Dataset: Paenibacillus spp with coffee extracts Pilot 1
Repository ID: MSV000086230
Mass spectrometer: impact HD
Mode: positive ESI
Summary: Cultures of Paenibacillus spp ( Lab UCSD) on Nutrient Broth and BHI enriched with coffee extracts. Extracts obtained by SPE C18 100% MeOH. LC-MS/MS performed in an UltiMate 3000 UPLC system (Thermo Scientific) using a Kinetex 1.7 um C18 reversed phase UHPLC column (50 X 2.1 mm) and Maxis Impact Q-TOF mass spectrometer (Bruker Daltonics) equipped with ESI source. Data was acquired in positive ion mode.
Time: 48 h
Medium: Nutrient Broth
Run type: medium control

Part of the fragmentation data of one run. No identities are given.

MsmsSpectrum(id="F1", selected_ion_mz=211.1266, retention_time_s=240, x=[70.031,83.030,86.064,93.015,98.030,110.043,114.064,115.026,138.103,140.025,154.050,155.132,167.038,169.055,183.129,185.050,193.057,211.126], int=[0.459,0.187,0.120,0.131,0.372,0.690,0.158,0.098,0.232,0.120,0.334,0.104,0.167,1.000,0.194,0.110,0.770,0.287])

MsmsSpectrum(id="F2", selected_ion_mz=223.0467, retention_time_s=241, x=[70.032,73.013,84.050,91.025,110.044,151.001,169.014,189.001,190.981,191.982,192.980,194.978,196.958,207.015,208.013,208.994,209.993,210.991], int=[0.048,0.094,0.052,0.035,0.159,0.085,0.107,0.054,0.695,0.117,0.047,0.045,0.079,0.489,0.087,1.000,0.106,0.052])

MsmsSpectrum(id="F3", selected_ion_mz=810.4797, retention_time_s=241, x=[70.031,84.050,86.065,120.054,129.076,183.128,211.126,229.139,230.141,244.113,245.118,268.114,324.220,360.178,372.186,439.279,469.237,582.324], int=[0.177,0.103,0.170,0.098,0.150,0.548,0.194,1.000,0.190,0.110,0.090,0.147,0.089,0.088,0.095,0.095,0.307,0.153])

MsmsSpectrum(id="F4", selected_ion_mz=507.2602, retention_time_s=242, x=[70.032,84.049,86.065,102.026,110.044,116.045,120.054,129.077,136.052,156.052,175.069,175.098,195.071,217.116,226.139,227.084,231.108,393.078], int=[0.367,0.253,0.206,0.161,0.844,0.602,0.262,1.000,0.462,0.215,0.237,0.213,0.174,0.270,0.369,0.232,0.318,0.269])

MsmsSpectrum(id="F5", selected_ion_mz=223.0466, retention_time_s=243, x=[70.034,82.023,84.049,98.945,103.026,109.076,110.044,111.054,120.054,124.061,190.982,196.955,207.012,208.995,209.994,210.109,210.989], int=[0.219,0.158,0.235,0.354,0.135,0.138,0.722,0.160,0.188,0.165,0.883,0.144,1.000,0.903,0.460,0.361,0.214])

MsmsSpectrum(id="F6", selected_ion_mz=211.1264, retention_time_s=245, x=[70.032,83.029,84.050,86.066,93.015,95.030,98.030,110.043,114.064,138.103,154.051,155.132,156.054,169.055,170.056,183.127,193.058,211.125], int=[0.938,0.212,0.092,0.210,0.288,0.134,0.734,1.000,0.260,0.504,0.678,0.122,0.123,0.193,0.077,0.216,0.157,0.430])

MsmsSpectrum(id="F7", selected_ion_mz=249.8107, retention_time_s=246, x=[70.032,84.050,98.032,110.043,112.059,115.059,124.058,129.076,130.977,148.988,156.052,166.114,167.099,176.099,191.107,221.121,226.142,231.109], int=[0.359,0.301,0.120,1.000,0.183,0.084,0.083,0.135,0.090,0.113,0.072,0.077,0.080,0.126,0.076,0.097,0.075,0.399])

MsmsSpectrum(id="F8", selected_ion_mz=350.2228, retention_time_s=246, x=[70.031,84.050,86.065,98.947,105.043,110.044,112.061,113.031,120.054,123.090,129.076,132.056,133.059,136.052,174.069,178.067,192.082,231.109], int=[0.212,0.251,0.157,0.095,0.112,0.759,0.107,0.134,0.290,0.105,0.199,1.000,0.159,0.181,0.171,0.284,0.466,0.144])

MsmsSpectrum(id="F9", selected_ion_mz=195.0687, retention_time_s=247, x=[70.032,83.029,98.031,109.011,110.044,123.016,138.042,139.044,154.049,195.068], int=[0.024,0.090,0.037,0.047,0.277,0.163,1.000,0.041,0.030,0.251])

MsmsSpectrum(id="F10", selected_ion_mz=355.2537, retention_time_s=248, x=[70.032,84.013,84.049,86.065,110.044,112.059,120.055,129.078,145.078,158.072,159.095,169.080,211.128,268.161,274.959,292.973,353.147,355.254], int=[0.149,0.136,0.130,0.111,0.427,0.110,0.181,0.183,0.099,0.092,0.068,0.068,0.066,0.063,0.088,0.080,1.000,0.088])

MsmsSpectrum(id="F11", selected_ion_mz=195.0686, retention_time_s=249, x=[83.029,98.031,109.012,110.044,123.017,138.042,139.045,154.050,195.068], int=[0.070,0.025,0.048,0.262,0.166,1.000,0.040,0.032,0.252])

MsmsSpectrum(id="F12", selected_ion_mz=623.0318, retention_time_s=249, x=[287.935,289.931,329.947,331.944,351.950,353.946,393.964,413.970,415.966,455.982,457.978,475.989,477.985,478.983,540.004,541.007,558.015,623.032], int=[0.051,0.089,0.047,0.130,0.093,0.049,0.252,0.139,0.133,0.220,0.052,0.231,0.397,0.048,1.000,0.091,0.333,0.889])

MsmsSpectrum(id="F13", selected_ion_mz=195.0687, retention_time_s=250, x=[70.031,83.029,98.030,109.012,110.044,111.028,123.017,138.042,139.045,154.050,195.068], int=[0.023,0.077,0.028,0.037,0.288,0.021,0.154,1.000,0.031,0.033,0.273])

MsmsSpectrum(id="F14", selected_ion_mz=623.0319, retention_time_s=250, x=[269.924,289.931,290.916,291.926,329.947,331.943,351.951,393.964,413.971,415.967,455.983,457.978,475.990,477.985,540.004,541.006,558.015,623.032], int=[0.048,0.074,0.041,0.049,0.055,0.135,0.107,0.225,0.158,0.143,0.179,0.054,0.231,0.388,1.000,0.089,0.332,0.844])

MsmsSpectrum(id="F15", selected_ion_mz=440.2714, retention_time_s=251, x=[70.032,84.049,86.066,104.078,110.044,115.060,120.055,124.977,129.076,136.052,155.058,156.055,175.099,183.127,184.053,195.068,211.129,229.136], int=[0.201,0.334,0.164,0.219,0.541,0.150,0.306,0.088,0.318,0.181,0.119,0.097,0.092,0.108,1.000,0.156,0.100,0.130])

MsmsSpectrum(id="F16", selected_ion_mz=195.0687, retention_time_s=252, x=[69.011,83.029,98.031,109.011,110.044,123.016,138.042,139.045,154.050,195.068], int=[0.022,0.081,0.028,0.033,0.249,0.140,1.000,0.037,0.032,0.251])

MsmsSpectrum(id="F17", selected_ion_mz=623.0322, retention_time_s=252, x=[269.922,289.931,331.945,333.941,351.950,353.947,393.963,395.959,413.970,415.965,455.984,457.978,475.990,477.985,540.004,541.005,558.015,623.032], int=[0.053,0.071,0.112,0.050,0.090,0.049,0.243,0.048,0.142,0.147,0.208,0.055,0.237,0.372,1.000,0.106,0.297,0.825])

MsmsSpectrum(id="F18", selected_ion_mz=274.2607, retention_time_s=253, x=[70.031,88.043,91.024,98.947,102.064,106.058,110.044,116.957,117.041,120.054,191.068,195.070,203.065,218.092,235.153,256.250,257.251,274.260], int=[0.109,0.078,0.062,0.082,0.049,0.069,0.155,0.042,0.049,0.073,0.129,0.039,0.039,0.066,0.041,0.217,0.077,1.000])

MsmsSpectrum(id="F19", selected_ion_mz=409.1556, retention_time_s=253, x=[70.031,84.012,84.051,86.030,86.065,110.043,112.059,120.055,129.077,136.051,142.062,155.058,211.123,231.107,241.139,254.198,345.126,409.155], int=[0.354,0.106,0.318,0.103,0.227,0.579,0.165,0.313,0.396,0.266,0.944,0.107,0.100,0.221,0.204,0.769,0.146,1.000])

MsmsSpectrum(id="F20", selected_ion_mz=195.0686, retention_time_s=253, x=[83.029,98.031,109.012,110.044,123.016,138.042,139.045,154.050,195.069], int=[0.078,0.030,0.040,0.272,0.173,1.000,0.048,0.034,0.249])

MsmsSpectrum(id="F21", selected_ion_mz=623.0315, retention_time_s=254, x=[269.923,289.931,290.916,291.927,331.943,351.951,353.947,393.965,413.971,415.966,455.983,457.978,475.989,477.986,540.004,541.007,558.015,623.032], int=[0.043,0.072,0.045,0.050,0.111,0.084,0.050,0.228,0.149,0.120,0.192,0.063,0.223,0.365,1.000,0.085,0.304,0.796])

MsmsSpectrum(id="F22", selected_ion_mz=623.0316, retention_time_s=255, x=[269.925,289.931,290.915,331.943,351.952,353.946,373.956,393.963,413.971,415.966,455.983,457.980,475.990,477.985,540.004,541.006,558.014,623.031], int=[0.060,0.092,0.057,0.143,0.110,0.051,0.051,0.239,0.168,0.154,0.228,0.063,0.258,0.368,1.000,0.101,0.355,0.830])

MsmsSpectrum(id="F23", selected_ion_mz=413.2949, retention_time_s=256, x=[70.032,82.033,84.050,110.043,120.054,129.077,136.052,142.063,143.067,144.078,158.093,195.068,241.140,242.140,254.197,255.201,256.211,413.294], int=[0.072,0.057,0.074,0.133,0.078,0.092,0.044,0.995,0.073,0.111,0.045,0.056,0.229,0.042,1.000,0.196,0.065,0.074])

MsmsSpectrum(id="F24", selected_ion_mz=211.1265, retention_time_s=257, x=[70.032,72.011,83.028,84.051,86.066,93.014,95.031,98.030,110.043,114.064,127.063,138.104,154.051,165.117,166.102,183.129,194.105,211.127], int=[1.000,0.120,0.154,0.090,0.244,0.157,0.122,0.511,0.472,0.232,0.095,0.460,0.612,0.082,0.104,0.254,0.069,0.500])

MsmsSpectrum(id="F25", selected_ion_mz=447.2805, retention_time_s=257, x=[70.032,82.033,84.049,86.066,110.043,120.055,129.077,132.056,136.052,142.062,143.065,144.078,171.056,254.196,255.201,256.210,275.125,447.280], int=[0.061,0.033,0.119,0.040,0.172,0.065,0.126,0.040,0.040,0.833,0.084,0.052,0.048,1.000,0.224,0.085,0.191,0.076])

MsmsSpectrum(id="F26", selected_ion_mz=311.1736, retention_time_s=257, x=[70.031,84.050,86.066,98.947,110.043,111.016,120.054,125.035,129.076,153.032,155.059,157.084,181.029,181.101,191.087,209.099,210.102,237.097], int=[0.057,0.093,0.045,0.122,0.350,0.137,0.044,0.049,0.049,0.331,0.061,0.049,0.054,0.066,0.229,1.000,0.104,0.151])

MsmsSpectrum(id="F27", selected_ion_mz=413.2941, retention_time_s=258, x=[70.031,82.035,84.049,86.066,110.044,120.053,129.076,136.050,142.063,143.066,144.078,155.060,195.072,241.139,242.143,254.197,255.198,256.217], int=[0.247,0.075,0.139,0.168,0.234,0.283,0.273,0.179,0.833,0.147,0.312,0.146,0.086,0.121,0.070,1.000,0.116,0.166])

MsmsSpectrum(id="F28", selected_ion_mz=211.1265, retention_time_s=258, x=[70.031,71.035,72.011,83.029,86.066,93.013,98.031,110.043,111.041,114.065,121.049,138.103,154.051,155.130,156.054,166.102,183.129,211.126], int=[0.939,0.095,0.199,0.286,0.203,0.164,0.763,0.963,0.157,0.339,0.106,0.844,1.000,0.182,0.211,0.099,0.174,0.611])

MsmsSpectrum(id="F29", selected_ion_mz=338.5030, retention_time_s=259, x=[70.032,84.013,84.048,98.947,110.043,111.046,120.053,129.076,130.061,136.051,147.090,155.069,167.061,217.114,226.111,226.138,244.149,292.975], int=[0.352,0.089,0.138,0.139,1.000,0.106,0.144,0.329,0.147,0.182,0.281,0.083,0.091,0.119,0.078,0.089,0.473,0.183])

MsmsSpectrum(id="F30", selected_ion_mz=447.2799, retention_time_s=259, x=[70.033,84.014,84.048,110.044,120.054,129.077,130.039,136.054,142.064,143.064,144.077,173.108,195.069,254.196,255.201,256.212,259.155,275.125], int=[0.124,0.088,0.134,0.378,0.337,0.272,0.087,0.103,0.598,0.088,0.189,0.096,0.243,1.000,0.154,0.099,0.112,0.178])

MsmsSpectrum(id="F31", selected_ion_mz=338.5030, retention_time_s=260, x=[70.031,84.050,98.945,110.043,112.060,119.022,120.055,123.020,129.077,130.060,136.051,147.090,165.032,182.059,217.116,231.109,244.150,292.971], int=[0.243,0.190,0.074,1.000,0.097,0.130,0.159,0.074,0.284,0.141,0.625,0.166,0.263,0.098,0.101,0.134,0.240,0.120])

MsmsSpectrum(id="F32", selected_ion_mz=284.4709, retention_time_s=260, x=[70.032,84.049,110.044,111.046,112.059,120.054,130.040,152.048,156.054,166.040,175.099,185.083,211.101,211.127,228.131,231.108,235.104,253.114], int=[0.311,0.193,1.000,0.122,0.178,0.113,0.121,0.122,0.336,0.110,0.102,0.118,0.367,0.099,0.142,0.115,0.245,0.119])

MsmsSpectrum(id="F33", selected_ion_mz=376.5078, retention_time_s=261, x=[84.050,86.065,110.044,120.053,129.078,136.050,208.125,209.111,218.113,219.097,275.161,292.189,292.973,293.176,294.179,302.176,303.178,358.241], int=[0.152,0.086,0.115,0.166,0.232,0.128,0.097,0.346,0.125,0.083,0.305,0.747,0.099,0.559,0.110,1.000,0.278,0.134])

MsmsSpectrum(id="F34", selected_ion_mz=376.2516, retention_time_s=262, x=[125.045,126.029,191.099,208.126,209.111,210.111,218.111,219.097,274.178,275.162,276.166,292.190,293.176,294.177,302.175,303.177,358.241,376.252], int=[0.037,0.034,0.020,0.063,0.252,0.039,0.101,0.032,0.023,0.147,0.028,0.319,0.182,0.038,0.368,0.095,0.026,1.000])

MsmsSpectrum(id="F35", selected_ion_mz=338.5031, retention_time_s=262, x=[70.031,84.049,86.065,98.947,110.044,111.046,116.957,120.054,129.077,130.039,130.062,136.050,147.089,155.067,165.033,231.108,244.150,292.975], int=[0.262,0.168,0.129,0.090,1.000,0.132,0.105,0.339,0.266,0.095,0.188,0.407,0.194,0.095,0.225,0.108,0.273,0.189])

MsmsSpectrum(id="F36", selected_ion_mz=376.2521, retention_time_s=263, x=[125.045,126.029,191.099,208.127,209.111,210.113,218.112,219.097,274.178,275.163,276.166,292.190,293.175,294.178,302.175,303.178,358.240,376.251], int=[0.050,0.038,0.022,0.082,0.292,0.044,0.128,0.042,0.017,0.165,0.037,0.385,0.192,0.041,0.438,0.104,0.039,1.000])

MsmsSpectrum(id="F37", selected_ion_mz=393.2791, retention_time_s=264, x=[84.049,110.044,120.054,209.111,218.111,275.163,292.190,293.175,302.175,303.178,358.241,376.251,377.256,378.258], int=[0.025,0.023,0.029,0.089,0.034,0.049,0.132,0.096,0.181,0.040,0.024,1.000,0.305,0.047])

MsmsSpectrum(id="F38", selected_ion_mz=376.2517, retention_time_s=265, x=[125.045,126.029,191.101,208.127,209.111,210.112,218.112,219.095,274.179,275.163,276.165,292.190,293.175,294.178,302.174,303.178,358.242,376.251], int=[0.048,0.052,0.027,0.083,0.335,0.034,0.139,0.049,0.022,0.193,0.029,0.388,0.210,0.034,0.426,0.084,0.039,1.000])

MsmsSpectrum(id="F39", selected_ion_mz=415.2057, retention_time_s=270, x=[91.024,107.058,117.043,119.059,120.062,133.039,135.056,136.058], int=[0.055,0.109,0.024,1.000,0.117,0.025,0.136,0.021])

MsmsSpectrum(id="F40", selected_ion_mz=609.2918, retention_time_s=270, x=[107.057,119.059,120.063,129.029,135.055,136.059,138.041,147.041,195.069,196.071,281.124,437.188,438.195], int=[0.054,0.596,0.061,0.031,0.254,0.032,0.056,0.022,1.000,0.106,0.020,0.045,0.024])

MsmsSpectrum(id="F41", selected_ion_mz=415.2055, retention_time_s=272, x=[91.024,107.057,117.043,119.059,120.062,133.040,135.056], int=[0.034,0.096,0.031,1.000,0.133,0.035,0.142])

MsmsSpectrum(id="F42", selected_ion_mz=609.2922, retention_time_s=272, x=[107.057,119.059,120.063,129.029,135.055,136.058,138.043,147.041,195.068,196.073,281.126,415.203,437.192], int=[0.053,0.619,0.056,0.030,0.266,0.036,0.062,0.024,1.000,0.102,0.029,0.020,0.069])

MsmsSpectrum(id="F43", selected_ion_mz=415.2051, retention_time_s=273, x=[70.030,84.013,84.048,91.025,98.947,104.964,107.057,110.043,119.059,120.059,129.077,135.055,158.073,195.071,209.084,216.934,231.109,409.147], int=[0.055,0.040,0.066,0.047,0.043,0.031,0.156,0.134,1.000,0.151,0.094,0.121,0.045,0.036,0.033,0.033,0.033,0.037])

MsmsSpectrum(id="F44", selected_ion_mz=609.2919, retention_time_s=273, x=[86.032,107.058,110.043,119.059,129.031,129.077,133.039,135.055,136.055,138.041,141.043,155.059,195.069,196.076,209.079,343.124,415.209,437.183], int=[0.041,0.076,0.134,0.512,0.042,0.048,0.057,0.292,0.103,0.063,0.046,0.059,1.000,0.091,0.043,0.050,0.044,0.055])

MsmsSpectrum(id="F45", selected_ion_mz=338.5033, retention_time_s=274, x=[70.031,84.013,84.049,110.043,111.045,116.958,120.054,129.077,130.061,147.091,195.066,203.099,217.115,244.152,248.135,266.146,274.961,292.973], int=[0.177,0.112,0.192,1.000,0.107,0.104,0.253,0.219,0.134,0.240,0.169,0.104,0.139,0.482,0.124,0.109,0.169,0.197])

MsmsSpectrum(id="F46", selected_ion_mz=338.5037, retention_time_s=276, x=[70.031,84.050,86.065,98.947,110.043,120.053,129.077,130.060,133.041,147.090,155.061,177.081,244.151,249.118,256.950,266.147,292.971,336.202], int=[0.185,0.464,0.127,0.138,1.000,0.204,0.432,0.274,0.086,0.162,0.105,0.095,0.194,0.099,0.155,0.093,0.255,0.092])

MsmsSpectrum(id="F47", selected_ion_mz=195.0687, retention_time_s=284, x=[69.011,70.031,83.029,98.030,109.012,110.043,123.016,138.042,139.044,154.050,195.069], int=[0.027,0.021,0.077,0.022,0.044,0.262,0.159,1.000,0.041,0.034,0.248])

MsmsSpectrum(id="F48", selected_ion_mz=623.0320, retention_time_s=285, x=[287.936,289.931,290.914,331.944,333.939,351.952,393.963,395.959,413.971,415.966,455.983,457.978,475.989,477.985,540.004,541.006,558.014,623.032], int=[0.053,0.086,0.055,0.133,0.052,0.095,0.226,0.057,0.155,0.138,0.224,0.066,0.236,0.408,1.000,0.101,0.355,0.809])

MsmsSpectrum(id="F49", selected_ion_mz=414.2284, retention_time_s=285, x=[104.963,110.042,119.059,129.077,133.040,134.044,136.049,137.056,143.057,179.061,187.065,282.164,329.157,349.121,353.149,396.220,397.210,414.229], int=[0.081,0.164,0.123,0.104,0.293,0.070,0.055,0.047,0.048,0.046,0.054,0.045,0.101,0.048,0.053,0.409,0.058,1.000])

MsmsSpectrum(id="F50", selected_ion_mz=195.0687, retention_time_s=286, x=[70.032,83.029,98.031,109.011,110.044,123.017,138.042,139.045,154.051,195.068], int=[0.022,0.065,0.022,0.032,0.285,0.164,1.000,0.036,0.027,0.240])

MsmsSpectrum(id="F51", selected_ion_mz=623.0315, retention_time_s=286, x=[269.923,287.935,289.931,329.948,331.943,351.950,353.946,393.963,413.970,415.965,455.983,457.979,475.990,477.985,540.004,541.006,558.015,623.031], int=[0.053,0.062,0.080,0.057,0.132,0.105,0.052,0.248,0.145,0.137,0.190,0.058,0.243,0.409,1.000,0.087,0.356,0.824])

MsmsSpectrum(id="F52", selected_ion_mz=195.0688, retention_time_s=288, x=[69.012,70.032,83.030,98.032,109.012,110.043,111.027,123.016,138.042,139.044,154.050,195.069], int=[0.024,0.022,0.082,0.023,0.053,0.280,0.021,0.199,1.000,0.031,0.031,0.240])

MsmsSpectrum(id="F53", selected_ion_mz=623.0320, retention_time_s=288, x=[269.924,289.931,329.950,331.943,333.940,351.951,353.945,393.963,413.971,415.967,455.983,457.978,475.989,477.985,540.004,541.005,558.014,623.031], int=[0.060,0.066,0.050,0.150,0.053,0.097,0.058,0.242,0.157,0.134,0.191,0.071,0.249,0.403,1.000,0.105,0.335,0.792])

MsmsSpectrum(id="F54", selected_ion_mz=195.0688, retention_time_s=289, x=[70.032,83.029,98.031,109.012,110.044,111.028,123.017,138.042,139.045,154.051,195.068], int=[0.022,0.070,0.025,0.040,0.225,0.021,0.153,1.000,0.052,0.031,0.221])

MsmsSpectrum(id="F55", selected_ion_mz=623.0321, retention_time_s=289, x=[125.966,269.924,289.931,291.927,331.943,351.951,353.946,393.963,413.970,415.967,455.983,457.980,475.991,477.985,540.004,541.007,558.015,623.032], int=[0.054,0.055,0.088,0.047,0.128,0.090,0.061,0.230,0.148,0.140,0.204,0.060,0.207,0.352,1.000,0.086,0.317,0.709])

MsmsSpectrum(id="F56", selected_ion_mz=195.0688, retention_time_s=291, x=[69.011,83.029,98.031,109.012,110.044,111.028,123.016,138.042,139.045,154.049,195.068], int=[0.028,0.086,0.035,0.037,0.260,0.026,0.166,1.000,0.045,0.033,0.285])

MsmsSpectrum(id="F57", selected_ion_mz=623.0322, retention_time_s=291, x=[269.925,289.932,290.914,291.927,331.944,333.940,351.951,393.963,413.970,415.966,455.984,457.977,475.989,477.986,540.003,541.007,558.015,623.032], int=[0.051,0.068,0.049,0.048,0.124,0.048,0.092,0.255,0.155,0.137,0.189,0.067,0.238,0.406,1.000,0.102,0.330,0.733])

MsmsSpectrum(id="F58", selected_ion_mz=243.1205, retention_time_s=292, x=[98.037,98.946,110.042,116.959,120.054,124.061,134.048,134.972,135.978,138.964,152.987,154.052,172.090,243.121], int=[0.031,1.000,0.051,0.365,0.149,0.057,0.030,0.153,0.033,0.036,0.049,0.064,0.036,0.038])

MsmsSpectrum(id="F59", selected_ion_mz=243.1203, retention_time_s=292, x=[70.033,98.946,110.044,116.959,120.055,121.057,124.061,134.971,148.063,152.983,154.051,172.091,217.114,243.119], int=[0.038,1.000,0.033,0.417,0.108,0.026,0.070,0.202,0.025,0.044,0.079,0.026,0.043,0.055])

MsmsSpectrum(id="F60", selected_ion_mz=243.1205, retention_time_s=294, x=[98.032,98.946,103.026,110.044,116.960,120.055,134.973,139.974,141.042,152.984,154.051], int=[0.067,1.000,0.030,0.081,0.312,0.112,0.211,0.034,0.033,0.100,0.240])

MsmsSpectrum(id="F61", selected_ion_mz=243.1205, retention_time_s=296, x=[70.030,86.066,98.032,98.947,116.959,120.054,134.972,139.978,152.985,154.051,157.989,158.973], int=[0.029,0.045,0.067,1.000,0.320,0.095,0.204,0.032,0.087,0.157,0.031,0.032])

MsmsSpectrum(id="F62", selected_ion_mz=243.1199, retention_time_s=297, x=[70.030,84.048,98.029,98.946,102.945,103.025,116.959,120.054,121.054,124.061,134.973,153.042,154.052,158.037,172.090], int=[0.099,0.063,0.045,1.000,0.033,0.034,0.384,0.238,0.028,0.090,0.201,0.028,0.123,0.031,0.034])

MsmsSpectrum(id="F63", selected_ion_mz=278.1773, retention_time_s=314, x=[91.024,105.042,110.044,117.045,120.056,121.003,149.000,150.003,155.064,167.011,178.057,179.064,191.066,204.075,205.082,217.084,218.093,233.113], int=[0.129,0.101,0.071,0.076,0.082,0.146,1.000,0.118,0.098,0.056,0.095,0.052,0.207,0.055,0.134,0.049,0.182,0.117])

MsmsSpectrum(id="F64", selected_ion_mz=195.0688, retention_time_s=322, x=[70.032,83.029,98.031,109.012,110.043,123.016,138.042,139.043,154.051,195.068], int=[0.042,0.097,0.038,0.048,0.289,0.187,1.000,0.032,0.030,0.262])

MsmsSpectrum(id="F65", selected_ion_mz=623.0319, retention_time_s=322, x=[287.937,289.933,329.947,331.944,351.953,353.945,373.957,393.964,413.971,415.965,455.981,457.977,475.991,477.985,540.004,541.007,558.015,623.032], int=[0.055,0.085,0.065,0.148,0.107,0.056,0.051,0.268,0.176,0.136,0.216,0.066,0.258,0.390,1.000,0.087,0.323,0.668])

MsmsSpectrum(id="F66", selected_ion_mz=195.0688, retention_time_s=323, x=[70.031,83.029,98.032,109.011,110.043,123.017,138.042,139.045,154.051,195.068], int=[0.025,0.064,0.027,0.037,0.290,0.175,1.000,0.035,0.028,0.257])

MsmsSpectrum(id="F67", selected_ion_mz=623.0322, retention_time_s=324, x=[269.924,287.935,289.931,331.944,351.951,353.946,373.957,393.964,413.970,415.967,455.982,457.979,475.989,477.985,540.004,541.007,558.014,623.032], int=[0.047,0.047,0.082,0.147,0.077,0.051,0.048,0.229,0.147,0.140,0.205,0.059,0.213,0.369,1.000,0.100,0.331,0.751])

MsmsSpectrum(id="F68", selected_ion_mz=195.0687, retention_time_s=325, x=[83.030,98.031,109.011,110.044,123.017,138.042,139.044,154.051,195.069], int=[0.068,0.027,0.056,0.293,0.162,1.000,0.058,0.040,0.264])

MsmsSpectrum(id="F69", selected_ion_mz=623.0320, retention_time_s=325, x=[269.923,289.932,290.915,329.949,331.944,351.950,353.948,393.963,413.971,415.965,455.982,457.981,475.990,477.985,540.004,541.006,558.015,623.032], int=[0.053,0.080,0.051,0.059,0.138,0.087,0.057,0.245,0.176,0.133,0.204,0.057,0.210,0.388,1.000,0.098,0.336,0.755])

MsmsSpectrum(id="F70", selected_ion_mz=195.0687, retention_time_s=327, x=[69.011,83.029,98.030,109.013,110.043,123.017,124.086,138.042,139.045,154.051,195.068], int=[0.028,0.089,0.032,0.041,0.219,0.153,0.021,1.000,0.043,0.026,0.237])

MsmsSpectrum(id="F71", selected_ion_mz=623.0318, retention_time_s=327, x=[289.931,311.935,329.947,331.946,333.940,351.951,353.948,393.963,413.970,415.967,455.983,457.979,475.989,477.986,540.004,541.007,558.015,623.031], int=[0.065,0.047,0.046,0.142,0.048,0.105,0.060,0.243,0.139,0.137,0.205,0.066,0.192,0.392,1.000,0.077,0.335,0.758])

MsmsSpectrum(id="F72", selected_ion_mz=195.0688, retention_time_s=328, x=[69.011,70.031,83.029,98.032,109.011,110.044,123.017,124.086,138.042,139.044,154.051,195.069], int=[0.023,0.031,0.076,0.024,0.055,0.264,0.159,0.022,1.000,0.047,0.043,0.252])

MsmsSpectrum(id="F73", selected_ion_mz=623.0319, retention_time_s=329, x=[287.935,289.931,290.915,331.943,333.939,351.953,353.948,393.963,413.970,415.966,455.981,457.979,475.990,477.985,540.004,541.007,558.015,623.032], int=[0.055,0.083,0.057,0.143,0.056,0.088,0.058,0.256,0.151,0.143,0.178,0.074,0.241,0.432,1.000,0.084,0.324,0.766])

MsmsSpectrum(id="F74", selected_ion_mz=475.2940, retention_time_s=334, x=[104.963,129.075,186.973,251.031,252.034,269.047,307.099,308.101,363.165,364.165,473.342], int=[0.067,0.032,0.046,1.000,0.188,0.038,0.868,0.148,0.533,0.072,0.124])
